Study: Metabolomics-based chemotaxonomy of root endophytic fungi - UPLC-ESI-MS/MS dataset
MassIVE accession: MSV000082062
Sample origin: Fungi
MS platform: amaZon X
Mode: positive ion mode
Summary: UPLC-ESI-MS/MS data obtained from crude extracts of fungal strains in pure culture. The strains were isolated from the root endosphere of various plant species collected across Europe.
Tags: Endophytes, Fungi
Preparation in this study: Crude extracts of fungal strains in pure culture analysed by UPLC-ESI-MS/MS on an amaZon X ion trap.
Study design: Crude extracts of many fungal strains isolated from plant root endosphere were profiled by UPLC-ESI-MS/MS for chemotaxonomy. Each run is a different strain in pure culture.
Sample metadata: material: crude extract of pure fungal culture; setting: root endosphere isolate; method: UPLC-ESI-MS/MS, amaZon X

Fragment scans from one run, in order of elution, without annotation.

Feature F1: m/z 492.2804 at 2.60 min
idx MZ I(rel)
1 332.988 18
2 334.150 100
3 335.059 16
4 336.086 78
5 429.140 16
6 432.064 20
7 455.902 18
8 462.116 15
9 474.134 22
10 481.775 18

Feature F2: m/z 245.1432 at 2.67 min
idx MZ I(rel)
1 120.062 25
2 185.041 35
3 199.052 27
4 201.118 65
5 209.112 60
6 215.161 100
7 225.155 72
8 226.161 58
9 227.046 60
10 240.772 26

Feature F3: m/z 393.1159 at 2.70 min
idx MZ I(rel)
1 148.974 60
2 167.031 21
3 211.082 27
4 251.111 31
5 267.131 37
6 268.125 100
7 269.067 49
8 278.969 22
9 280.053 23
10 334.036 19

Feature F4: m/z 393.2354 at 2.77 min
idx MZ I(rel)
1 149.015 53
2 265.104 14
3 267.167 23
4 268.194 100
5 269.137 36
6 335.214 13
7 349.022 13
8 355.084 16
9 368.992 16
10 375.264 41

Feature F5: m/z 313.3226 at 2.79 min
idx MZ I(rel)
1 109.095 64
2 151.032 39
3 235.094 42
4 239.117 100
5 253.197 40
6 291.058 39
7 295.054 59
8 296.288 93
9 296.930 51
10 299.897 53

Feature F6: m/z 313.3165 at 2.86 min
idx MZ I(rel)
1 109.127 67
2 255.105 66
3 267.073 62
4 271.305 61
5 274.178 56
6 279.135 63
7 283.772 47
8 293.109 100
9 295.023 47
10 296.806 66

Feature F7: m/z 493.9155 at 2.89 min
idx MZ I(rel)
1 334.129 84
2 335.073 36
3 336.114 100
4 338.105 31
5 452.672 38
6 453.477 33
7 467.501 28
8 474.114 65
9 475.107 45
10 476.213 31

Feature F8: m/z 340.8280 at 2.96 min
idx MZ I(rel)
1 225.205 31
2 265.172 35
3 271.009 28
4 277.089 35
5 295.053 29
6 321.051 31
7 322.049 100
8 323.104 63
9 323.792 52
10 324.083 38

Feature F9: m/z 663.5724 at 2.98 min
idx MZ I(rel)
1 495.269 50
2 496.205 24
3 551.241 79
4 551.493 13
5 552.242 18
6 607.241 100
7 607.424 23
8 608.090 18
9 615.870 15
10 644.793 11

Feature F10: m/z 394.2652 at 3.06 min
idx MZ I(rel)
1 251.054 18
2 267.128 25
3 268.146 100
4 269.114 29
5 335.073 37
6 336.071 17
7 375.981 15
8 376.325 25
9 377.199 22
10 377.363 12

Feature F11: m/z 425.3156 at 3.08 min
idx MZ I(rel)
1 240.116 42
2 309.772 35
3 310.135 36
4 334.089 50
5 338.074 100
6 338.233 35
7 366.071 42
8 377.877 34
9 407.198 40
10 407.973 51

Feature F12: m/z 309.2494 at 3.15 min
idx MZ I(rel)
1 166.943 36
2 178.978 13
3 201.003 14
4 235.132 18
5 244.991 100
6 273.052 72
7 274.158 20
8 290.065 18
9 291.039 71
10 294.978 21

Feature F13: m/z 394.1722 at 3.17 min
idx MZ I(rel)
1 227.157 20
2 267.092 49
3 268.083 100
4 269.090 33
5 293.119 18
6 335.030 20
7 375.235 24
8 375.918 26
9 376.186 18
10 377.125 22

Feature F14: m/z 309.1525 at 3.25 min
idx MZ I(rel)
1 167.027 37
2 235.048 14
3 245.024 52
4 246.002 25
5 249.038 24
6 263.019 13
7 273.022 100
8 290.129 33
9 291.041 38
10 305.741 12

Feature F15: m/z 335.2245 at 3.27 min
idx MZ I(rel)
1 201.968 29
2 209.181 25
3 261.914 27
4 287.120 24
5 291.209 24
6 292.126 100
7 304.942 26
8 315.105 39
9 317.023 32
10 319.129 31

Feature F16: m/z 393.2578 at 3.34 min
idx MZ I(rel)
1 148.949 20
2 267.139 58
3 268.124 100
4 269.168 74
5 309.182 34
6 348.104 16
7 371.694 17
8 375.117 29
9 376.165 28
10 377.138 25

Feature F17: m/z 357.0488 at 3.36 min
idx MZ I(rel)
1 160.928 39
2 245.112 49
3 283.121 35
4 297.930 37
5 313.158 42
6 330.675 37
7 337.236 100
8 339.006 51
9 340.123 62
10 341.170 72

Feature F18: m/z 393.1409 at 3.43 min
idx MZ I(rel)
1 149.023 15
2 215.085 15
3 251.099 16
4 262.999 18
5 267.201 16
6 268.116 100
7 269.164 30
8 349.194 16
9 375.281 16
10 376.914 18

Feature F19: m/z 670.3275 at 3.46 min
idx MZ I(rel)
1 568.042 96
2 602.428 73
3 608.040 100
4 622.542 71
5 623.334 75
6 623.786 81
7 633.027 75
8 634.879 70
9 653.234 70
10 653.990 69

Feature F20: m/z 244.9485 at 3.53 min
idx MZ I(rel)
1 161.175 26
2 172.987 32
3 186.236 28
4 199.129 46
5 200.994 55
6 215.141 94
7 216.087 39
8 217.003 41
9 225.049 73
10 227.099 100

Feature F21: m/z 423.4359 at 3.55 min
idx MZ I(rel)
1 309.996 57
2 335.994 61
3 342.366 94
4 379.147 100
5 383.065 88
6 403.856 81
7 404.061 55
8 405.113 59
9 405.371 77
10 407.146 67

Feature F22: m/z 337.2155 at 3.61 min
idx MZ I(rel)
1 167.020 13
2 223.023 23
3 258.973 15
4 287.005 90
5 287.967 12
6 301.059 7
7 304.980 100
8 306.011 12
9 319.007 27
10 320.063 5

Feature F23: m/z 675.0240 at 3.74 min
idx MZ I(rel)
1 563.947 21
2 602.925 51
3 603.985 36
4 620.968 14
5 638.015 93
6 639.007 80
7 639.889 22
8 640.990 14
9 656.036 100
10 657.013 61

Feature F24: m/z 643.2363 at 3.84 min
idx MZ I(rel)
1 333.049 100
2 334.075 11
3 537.043 31
4 538.004 13
5 555.008 65
6 556.039 20
7 606.991 7
8 624.044 8
9 625.027 14
10 627.019 10

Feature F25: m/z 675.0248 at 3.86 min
idx MZ I(rel)
1 363.059 18
2 602.023 12
3 602.986 52
4 603.966 21
5 620.052 19
6 638.038 75
7 639.011 83
8 640.007 25
9 656.005 100
10 657.008 37

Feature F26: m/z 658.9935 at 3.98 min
idx MZ I(rel)
1 534.113 35
2 570.983 100
3 595.225 38
4 621.989 53
5 623.054 55
6 640.008 73
7 640.361 48
8 640.989 57
9 641.277 30
10 641.948 30

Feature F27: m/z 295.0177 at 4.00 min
idx MZ I(rel)
1 167.017 57
2 185.009 14
3 229.056 13
4 231.062 16
5 247.148 11
6 256.999 9
7 259.041 55
8 275.059 90
9 276.030 17
10 277.058 100

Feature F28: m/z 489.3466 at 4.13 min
idx MZ I(rel)
1 145.098 31
2 176.920 24
3 177.166 52
4 188.930 25
5 215.084 31
6 239.106 48
7 295.126 35
8 383.220 41
9 401.140 64
10 445.179 100

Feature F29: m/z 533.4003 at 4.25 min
idx MZ I(rel)
1 177.049 100
2 188.962 60
3 215.095 69
4 221.037 40
5 239.036 67
6 295.122 55
7 401.126 38
8 427.145 43
9 445.178 64
10 489.201 80

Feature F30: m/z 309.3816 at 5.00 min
idx MZ I(rel)
1 165.039 11
2 221.084 5
3 229.062 4
4 245.082 20
5 246.040 5
6 255.046 4
7 273.046 31
8 274.116 5
9 291.062 100
10 292.062 18

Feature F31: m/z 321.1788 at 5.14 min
idx MZ I(rel)
1 151.010 22
2 206.990 17
3 214.935 5
4 243.049 11
5 257.073 5
6 271.023 77
7 271.942 9
8 289.032 100
9 289.981 10
10 302.993 23

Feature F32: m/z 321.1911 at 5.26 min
idx MZ I(rel)
1 151.048 18
2 207.028 17
3 215.084 8
4 242.995 10
5 257.076 6
6 270.985 85
7 272.017 10
8 289.016 100
9 289.999 15
10 303.043 32

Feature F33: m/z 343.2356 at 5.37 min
idx MZ I(rel)
1 172.952 56
2 199.091 33
3 212.897 28
4 281.074 39
5 323.151 64
6 324.239 40
7 325.086 100
8 326.164 75
9 327.090 32
10 333.100 32

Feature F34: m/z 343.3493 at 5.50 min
idx MZ I(rel)
1 111.998 8
2 269.949 8
3 279.089 10
4 289.096 8
5 297.182 11
6 302.081 100
7 303.153 9
8 323.068 9
9 325.059 20
10 326.066 8

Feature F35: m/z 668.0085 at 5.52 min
idx MZ I(rel)
1 343.051 64
2 344.042 23
3 345.090 44
4 346.054 19
5 347.052 56
6 571.017 28
7 615.014 70
8 649.022 18
9 650.016 100
10 650.956 95

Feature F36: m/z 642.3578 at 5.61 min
idx MZ I(rel)
1 519.020 14
2 531.990 42
3 533.009 14
4 571.032 35
5 578.103 15
6 588.042 14
7 605.993 58
8 606.987 47
9 624.008 100
10 625.020 37

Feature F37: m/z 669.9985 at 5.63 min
idx MZ I(rel)
1 345.002 20
2 347.058 24
3 631.974 19
4 632.993 28
5 634.054 24
6 635.008 33
7 650.023 42
8 651.025 28
9 652.010 100
10 652.988 38

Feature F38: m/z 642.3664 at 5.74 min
idx MZ I(rel)
1 343.048 54
2 555.028 24
3 580.030 23
4 606.018 49
5 607.055 46
6 607.977 21
7 623.092 49
8 624.044 100
9 625.023 53
10 626.071 30

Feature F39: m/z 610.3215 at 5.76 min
idx MZ I(rel)
1 343.050 14
2 486.996 8
3 505.045 48
4 506.014 17
5 523.056 100
6 524.044 40
7 574.085 8
8 592.046 85
9 593.021 47
10 594.047 11

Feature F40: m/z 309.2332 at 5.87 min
idx MZ I(rel)
1 167.031 8
2 190.961 6
3 258.964 3
4 273.092 13
5 291.062 100
6 292.046 16

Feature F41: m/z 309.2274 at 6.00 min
idx MZ I(rel)
1 167.021 12
2 191.027 5
3 196.007 2
4 207.084 2
5 263.034 3
6 273.088 11
7 289.052 3
8 290.078 4
9 291.032 100
10 292.026 10

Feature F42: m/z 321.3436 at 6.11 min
idx MZ I(rel)
1 150.976 42
2 178.981 12
3 207.057 71
4 257.017 14
5 271.050 42
6 272.062 36
7 288.981 100
8 290.017 26
9 302.172 24
10 303.030 67

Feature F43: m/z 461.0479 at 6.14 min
idx MZ I(rel)
1 332.185 34
2 391.897 34
3 401.887 68
4 405.116 35
5 415.048 43
6 419.959 100
7 441.184 72
8 443.148 55
9 443.965 34
10 445.255 72

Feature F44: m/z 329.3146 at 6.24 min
idx MZ I(rel)
1 199.104 7
2 265.224 10
3 269.135 8
4 275.099 7
5 283.141 18
6 293.145 37
7 294.232 8
8 297.111 8
9 311.144 100
10 312.146 20

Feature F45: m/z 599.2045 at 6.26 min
idx MZ I(rel)
1 367.064 3
2 385.136 3
3 527.054 4
4 545.096 5
5 563.049 19
6 564.036 7
7 580.100 4
8 581.039 100
9 582.065 31
10 583.082 4

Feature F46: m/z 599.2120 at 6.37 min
idx MZ I(rel)
1 527.092 6
2 528.052 5
3 535.089 5
4 545.068 14
5 546.040 7
6 563.038 98
7 564.050 42
8 580.072 6
9 581.039 100
10 582.023 23

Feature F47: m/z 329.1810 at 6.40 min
idx MZ I(rel)
1 227.051 10
2 263.178 11
3 265.158 12
4 281.164 16
5 283.149 22
6 284.267 11
7 293.138 24
8 309.152 100
9 310.141 33
10 311.142 63

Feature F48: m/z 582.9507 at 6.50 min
idx MZ I(rel)
1 357.063 13
2 529.080 13
3 530.090 8
4 545.061 8
5 547.068 83
6 548.062 31
7 563.072 31
8 564.122 7
9 565.070 100
10 566.081 34

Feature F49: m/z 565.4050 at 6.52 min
idx MZ I(rel)
1 399.111 5
2 415.056 15
3 416.064 4
4 528.072 4
5 529.011 3
6 531.085 6
7 546.080 9
8 547.052 100
9 548.012 38
10 549.068 15

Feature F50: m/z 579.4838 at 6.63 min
idx MZ I(rel)
1 471.049 25
2 499.054 38
3 515.046 46
4 517.078 32
5 543.064 100
6 544.032 35
7 544.981 26
8 561.020 87
9 561.998 22
10 563.034 63

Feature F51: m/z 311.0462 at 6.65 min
idx MZ I(rel)
1 157.105 20
2 197.107 20
3 209.108 39
4 223.072 21
5 225.134 33
6 251.134 38
7 255.102 21
8 265.158 100
9 283.161 35
10 293.160 98

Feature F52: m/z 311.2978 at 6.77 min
idx MZ I(rel)
1 209.125 57
2 211.113 15
3 223.108 15
4 241.089 24
5 255.132 22
6 265.151 100
7 266.161 12
8 267.149 16
9 291.096 29
10 293.102 32

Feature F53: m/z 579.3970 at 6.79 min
idx MZ I(rel)
1 336.059 23
2 515.097 17
3 520.109 24
4 527.112 44
5 533.051 54
6 543.047 26
7 545.085 23
8 561.068 76
9 562.140 25
10 563.087 100

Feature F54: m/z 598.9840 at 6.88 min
idx MZ I(rel)
1 517.060 12
2 518.110 5
3 535.078 8
4 545.021 6
5 547.076 5
6 563.042 13
7 564.119 6
8 579.093 6
9 581.052 100
10 582.048 24

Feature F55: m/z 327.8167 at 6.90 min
idx MZ I(rel)
1 253.171 11
2 263.102 35
3 265.193 11
4 267.109 10
5 281.119 42
6 283.057 12
7 291.164 29
8 309.114 100
9 310.124 23
10 311.169 31

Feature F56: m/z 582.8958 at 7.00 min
idx MZ I(rel)
1 511.074 5
2 527.078 6
3 529.111 11
4 545.047 10
5 547.093 40
6 548.060 14
7 563.092 30
8 564.092 11
9 565.049 100
10 566.060 27

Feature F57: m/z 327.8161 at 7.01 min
idx MZ I(rel)
1 209.109 8
2 225.115 18
3 251.168 7
4 255.150 13
5 265.159 16
6 281.172 9
7 283.161 7
8 293.132 17
9 309.110 18
10 311.150 100

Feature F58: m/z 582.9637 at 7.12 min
idx MZ I(rel)
1 357.051 13
2 501.135 15
3 529.075 23
4 545.051 14
5 547.059 73
6 548.078 21
7 563.073 57
8 564.075 21
9 565.066 100
10 566.047 24

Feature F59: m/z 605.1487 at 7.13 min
idx MZ I(rel)
1 367.014 24
2 375.060 14
3 439.118 30
4 455.081 28
5 541.030 91
6 542.046 23
7 559.058 100
8 560.063 26
9 569.058 12
10 587.021 57

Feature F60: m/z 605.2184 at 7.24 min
idx MZ I(rel)
1 382.007 43
2 492.263 32
3 541.057 82
4 542.052 30
5 545.158 40
6 559.018 85
7 569.006 46
8 586.104 56
9 587.044 100
10 588.061 72

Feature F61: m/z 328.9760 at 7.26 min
idx MZ I(rel)
1 211.172 9
2 225.147 19
3 243.142 7
4 255.118 7
5 265.148 21
6 269.130 11
7 283.145 18
8 293.158 15
9 311.146 100
10 312.141 11

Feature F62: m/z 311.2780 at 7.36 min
idx MZ I(rel)
1 171.099 14
2 209.079 21
3 211.102 16
4 225.106 34
5 226.124 16
6 251.128 24
7 265.118 100
8 275.174 17
9 283.183 19
10 293.126 73

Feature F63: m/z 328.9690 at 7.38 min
idx MZ I(rel)
1 209.146 7
2 225.146 18
3 251.145 7
4 255.134 17
5 265.182 35
6 269.145 8
7 283.168 29
8 293.140 29
9 311.142 100
10 312.159 17

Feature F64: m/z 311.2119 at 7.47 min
idx MZ I(rel)
1 209.114 19
2 223.111 21
3 225.108 30
4 251.127 25
5 263.140 23
6 265.138 55
7 275.115 18
8 283.142 18
9 291.149 24
10 293.129 100

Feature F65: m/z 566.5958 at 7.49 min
idx MZ I(rel)
1 441.076 5
2 513.087 6
3 529.065 19
4 530.122 7
5 531.088 63
6 532.064 21
7 547.096 32
8 548.103 10
9 549.064 100
10 550.071 35

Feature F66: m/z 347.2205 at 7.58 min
idx MZ I(rel)
1 239.149 11
2 257.103 100
3 258.074 16
4 269.138 10
5 275.139 17
6 293.140 14
7 311.143 59
8 312.136 15
9 327.172 10
10 329.159 67

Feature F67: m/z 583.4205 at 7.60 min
idx MZ I(rel)
1 529.083 57
2 530.105 18
3 531.087 4
4 547.048 100
5 548.070 40
6 549.018 16
7 565.064 69
8 565.741 3
9 566.027 13
10 567.040 7

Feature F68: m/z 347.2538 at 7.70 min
idx MZ I(rel)
1 231.160 14
2 239.117 13
3 257.132 100
4 258.139 19
5 275.102 10
6 293.162 9
7 311.162 60
8 312.120 14
9 329.158 64
10 330.141 12

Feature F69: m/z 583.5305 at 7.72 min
idx MZ I(rel)
1 511.114 5
2 529.110 37
3 530.127 18
4 547.093 58
5 548.084 24
6 549.097 12
7 565.090 100
8 566.030 25
9 567.081 9

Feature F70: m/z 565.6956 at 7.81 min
idx MZ I(rel)
1 273.039 4
2 485.101 4
3 511.108 5
4 513.116 8
5 529.100 27
6 530.089 11
7 531.084 35
8 547.108 50
9 548.120 13
10 549.084 100

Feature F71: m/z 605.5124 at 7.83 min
idx MZ I(rel)
1 465.047 27
2 541.045 57
3 541.984 17
4 546.106 23
5 559.046 85
6 561.049 15
7 569.054 26
8 586.999 100
9 588.048 61
10 589.103 16

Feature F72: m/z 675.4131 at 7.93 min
idx MZ I(rel)
1 265.194 25
2 283.193 30
3 293.075 28
4 311.199 100
5 329.196 36
6 330.191 21
7 639.252 38
8 657.121 31
9 657.746 20
10 658.251 38

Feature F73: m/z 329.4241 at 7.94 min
idx MZ I(rel)
1 209.141 5
2 225.156 19
3 227.078 5
4 251.071 7
5 255.110 5
6 265.132 15
7 283.176 11
8 293.140 19
9 311.147 100
10 312.120 19

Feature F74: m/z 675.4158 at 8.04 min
idx MZ I(rel)
1 265.224 28
2 283.203 21
3 311.155 100
4 329.144 47
5 639.266 24
6 655.155 20
7 656.198 32
8 656.896 19
9 657.234 60
10 658.134 48

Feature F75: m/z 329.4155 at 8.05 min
idx MZ I(rel)
1 209.084 6
2 223.103 5
3 225.096 12
4 227.115 5
5 255.183 9
6 265.166 14
7 283.172 13
8 293.128 14
9 311.169 100
10 312.130 17

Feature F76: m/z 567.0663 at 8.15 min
idx MZ I(rel)
1 513.099 3
2 531.093 20
3 532.081 7
4 547.197 5
5 548.156 2
6 549.100 100
7 550.056 32

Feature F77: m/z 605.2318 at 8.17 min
idx MZ I(rel)
1 348.104 18
2 492.244 21
3 541.100 25
4 558.056 18
5 559.048 35
6 569.030 20
7 585.034 51
8 586.036 65
9 587.015 100
10 588.007 15

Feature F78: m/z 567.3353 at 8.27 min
idx MZ I(rel)
1 513.126 3
2 531.102 36
3 532.102 13
4 533.095 4
5 549.079 100
6 550.060 32
7 551.085 5

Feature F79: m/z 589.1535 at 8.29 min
idx MZ I(rel)
1 439.082 63
2 440.089 19
3 449.036 22
4 465.037 100
5 466.023 36
6 530.065 17
7 570.378 22
8 570.993 62
9 571.245 18
10 572.089 29

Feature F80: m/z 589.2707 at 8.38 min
idx MZ I(rel)
1 438.954 16
2 464.961 30
3 553.150 22
4 553.312 18
5 554.105 26
6 569.018 18
7 570.074 17
8 571.072 100
9 571.362 18
10 572.218 27

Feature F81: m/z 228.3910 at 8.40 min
idx MZ I(rel)
1 113.990 10
2 124.147 12
3 133.115 8
4 155.053 11
5 168.991 16
6 201.022 19
7 208.053 11
8 209.041 100
9 209.158 23
10 217.023 19

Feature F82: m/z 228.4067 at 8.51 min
idx MZ I(rel)
1 171.101 100
2 181.084 21
3 185.080 62
4 191.068 26
5 196.834 23
6 209.063 96
7 210.115 26
8 210.928 21
9 212.209 43
10 226.239 28

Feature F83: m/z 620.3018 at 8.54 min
idx MZ I(rel)
1 335.180 91
2 450.988 22
3 499.293 41
4 563.105 19
5 576.004 31
6 601.049 26
7 602.014 41
8 603.002 100
9 603.957 31
10 604.993 44

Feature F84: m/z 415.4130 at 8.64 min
idx MZ I(rel)
1 119.099 100
2 120.104 10
3 127.030 9
4 133.044 13
5 151.049 5
6 247.048 6
7 277.022 11
8 279.079 7
9 295.046 40
10 397.150 14

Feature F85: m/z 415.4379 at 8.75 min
idx MZ I(rel)
1 117.064 6
2 119.114 100
3 120.054 11
4 127.026 8
5 133.056 17
6 247.054 5
7 277.052 8
8 279.045 8
9 295.042 29
10 397.230 13

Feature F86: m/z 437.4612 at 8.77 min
idx MZ I(rel)
1 265.110 6
2 303.047 100
3 304.039 17
4 377.099 11
5 401.257 7
6 402.097 5
7 410.239 9
8 417.208 15
9 419.222 12
10 420.251 15

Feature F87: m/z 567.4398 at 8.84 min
idx MZ I(rel)
1 513.076 5
2 531.060 72
3 532.050 33
4 533.146 6
5 549.073 100
6 550.047 27
7 551.088 6

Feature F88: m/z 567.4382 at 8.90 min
idx MZ I(rel)
1 513.074 4
2 531.085 79
3 532.074 31
4 533.074 8
5 549.096 100
6 550.092 30
7 551.111 6

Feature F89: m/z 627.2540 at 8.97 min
idx MZ I(rel)
1 272.037 13
2 273.116 13
3 290.055 34
4 338.213 17
5 339.131 10
6 522.230 14
7 582.244 21
8 609.295 15
9 610.223 100
10 611.204 42

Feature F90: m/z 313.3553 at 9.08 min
idx MZ I(rel)
1 197.078 35
2 211.059 35
3 215.111 36
4 225.086 22
5 239.059 30
6 243.062 42
7 253.195 56
8 257.141 63
9 267.185 100
10 295.104 85

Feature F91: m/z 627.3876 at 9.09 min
idx MZ I(rel)
1 185.071 8
2 273.077 10
3 290.070 11
4 338.172 29
5 522.284 17
6 582.235 26
7 583.269 13
8 609.267 17
9 610.221 100
10 611.216 29

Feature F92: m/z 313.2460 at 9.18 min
idx MZ I(rel)
1 173.152 31
2 211.175 40
3 227.163 46
4 228.132 35
5 229.151 45
6 253.170 37
7 257.094 42
8 267.140 87
9 277.172 37
10 295.165 100

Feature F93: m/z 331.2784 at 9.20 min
idx MZ I(rel)
1 211.157 4
2 225.133 5
3 227.145 8
4 239.126 5
5 267.139 15
6 277.133 7
7 295.198 20
8 311.144 19
9 313.158 100
10 314.195 20

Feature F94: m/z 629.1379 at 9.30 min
idx MZ I(rel)
1 274.117 20
2 275.087 42
3 292.117 46
4 338.241 18
5 356.231 16
6 496.279 15
7 524.275 24
8 611.307 100
9 612.233 100
10 613.240 27

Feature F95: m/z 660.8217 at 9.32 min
idx MZ I(rel)
1 310.250 28
2 338.220 34
3 499.203 44
4 629.289 100
5 630.302 85
6 631.251 48
7 641.201 63
8 642.259 61
9 643.225 96
10 644.245 27

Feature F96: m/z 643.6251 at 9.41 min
idx MZ I(rel)
1 288.077 17
2 289.045 5
3 306.071 13
4 356.251 5
5 494.073 4
6 599.258 33
7 600.260 6
8 625.218 100
9 626.205 32
10 627.239 9

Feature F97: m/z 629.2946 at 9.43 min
idx MZ I(rel)
1 226.135 12
2 274.045 20
3 275.083 28
4 292.063 26
5 338.230 12
6 524.272 13
7 601.234 12
8 611.248 100
9 612.251 94
10 613.253 15

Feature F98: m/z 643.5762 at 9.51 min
idx MZ I(rel)
1 227.127 8
2 267.164 11
3 295.128 10
4 313.151 62
5 314.196 17
6 599.212 7
7 607.334 9
8 608.344 6
9 625.315 100
10 626.268 34

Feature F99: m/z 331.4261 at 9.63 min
idx MZ I(rel)
1 225.166 2
2 227.147 10
3 228.119 2
4 267.222 16
5 268.178 4
6 277.159 5
7 295.163 13
8 296.208 3
9 313.193 100
10 314.198 22

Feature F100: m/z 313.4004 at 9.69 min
idx MZ I(rel)
1 211.128 22
2 213.195 13
3 227.172 46
4 228.155 27
5 253.164 26
6 257.118 19
7 267.160 100
8 268.177 17
9 277.154 15
10 295.143 49
